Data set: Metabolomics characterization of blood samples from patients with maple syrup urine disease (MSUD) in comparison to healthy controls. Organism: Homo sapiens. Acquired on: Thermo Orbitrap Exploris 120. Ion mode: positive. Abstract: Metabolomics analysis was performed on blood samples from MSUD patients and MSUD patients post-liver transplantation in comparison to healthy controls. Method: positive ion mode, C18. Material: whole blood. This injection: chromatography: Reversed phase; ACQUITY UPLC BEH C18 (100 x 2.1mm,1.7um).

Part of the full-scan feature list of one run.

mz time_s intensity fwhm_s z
84.0812 2 1.6e8 1 1
80.0499 2 2.6e7 1 -
128.0192 2 1.5e7 3 -
84.0811 3 1.8e8 3 1
82.0655 3 1.7e7 6 1
121.1223 4 3.3e7 10 -
80.0499 5 2.7e7 4 -
84.0811 6 1.6e8 6 -
80.0499 6 2.5e7 2 -
84.0811 11 1.6e8 2 -
80.0499 11 2.5e7 3 -
82.0655 11 1.7e7 15 -
84.0812 13 1.5e8 1 1
128.0192 17 2.2e7 9 -
121.1223 17 3.5e7 6 1
84.0811 18 1.4e8 4 -
80.0499 20 2.3e7 2 -
121.1223 21 3.8e7 3 -
121.1223 23 3.5e7 3 -
128.0192 24 1.0e8 3 1
170.0660 24 9.3e7 3 1
151.0351 24 6.5e7 3 1
110.0089 24 4.7e7 3 1
147.0500 24 3.9e7 3 1
105.0035 24 3.1e7 3 1
189.0969 24 2.8e7 3 -
86.9931 24 2.0e7 2 -
94.0454 24 1.9e7 3 1
100.0246 24 1.8e7 2 1
147.1126 24 8.9e7 1 1
82.5375 24 5.2e7 3 1
130.0862 25 3.5e7 3 1
146.1650 26 3.7e7 2 1
90.9770 26 3.1e7 3 1
242.9251 26 2.2e7 2 -
226.9511 26 1.9e7 2 -
164.9299 26 2.3e7 2 -
142.9479 26 2.0e7 11 -
180.9037 26 3.8e7 3 -
196.8777 26 2.5e7 3 -
122.9246 26 1.9e7 2 -
158.9218 26 1.7e7 10 -
112.8959 27 5.3e7 2 -
96.9221 27 2.6e7 2 -
228.0369 27 2.4e7 2 1
244.0107 27 1.8e7 2 1
114.8928 27 1.7e7 2 -
188.1755 27 1.3e8 2 1
171.1490 27 1.6e7 2 1
206.0550 28 1.9e8 4 1
222.0289 28 1.4e8 4 1
175.1187 28 1.4e7 3 -
104.1072 28 6.2e8 2 1
296.0654 28 5.3e7 4 1
280.0915 28 4.5e7 4 1
105.1106 28 3.9e7 3 1
156.0766 28 3.8e7 7 1
106.0501 28 1.5e7 2 -
155.0425 28 1.4e7 8 -
184.0731 29 2.1e8 3 1
148.0602 29 1.0e8 1 1
162.1122 29 8.4e7 1 1
90.0553 29 8.0e7 3 -
258.1096 29 5.9e7 3 1
120.0656 29 5.0e7 2 1
105.1105 29 3.8e7 1 1
147.0763 29 3.0e7 3 1
130.0498 29 3.0e7 2 1
84.0448 29 1.9e7 2 -
170.0422 29 1.4e7 2 1
176.1028 29 1.3e8 2 1
214.0585 29 1.1e8 3 1
159.0763 29 6.6e7 2 1
198.0847 29 6.3e7 3 1
399.1436 29 2.0e7 2 1
122.0271 29 1.6e7 2 -
116.0707 31 4.2e8 2 1
203.1501 31 1.1e8 3 1
287.2435 31 4.3e7 3 1
138.0524 31 3.1e7 2 -
146.1174 31 2.4e7 3 1
72.0813 31 2.2e7 1 -
204.1228 32 1.0e8 3 1
307.0431 32 3.2e7 5 1
104.1072 32 3.3e8 4 -
112.8959 32 1.5e7 4 -
118.0863 33 1.7e8 3 -
175.0015 33 6.6e7 7 1
150.0581 33 5.9e7 2 -
133.0607 34 1.9e7 5 1
106.0501 34 1.8e7 6 1
159.0276 35 4.1e7 6 1
132.0767 35 3.6e7 4 -
121.1223 35 2.0e7 4 -
119.0897 35 1.6e7 5 1
118.0863 35 2.8e8 3 1
137.0457 35 2.4e8 4 1
72.0813 35 7.8e7 5 1
182.0810 35 6.2e7 5 1
308.0903 35 3.0e7 4 1
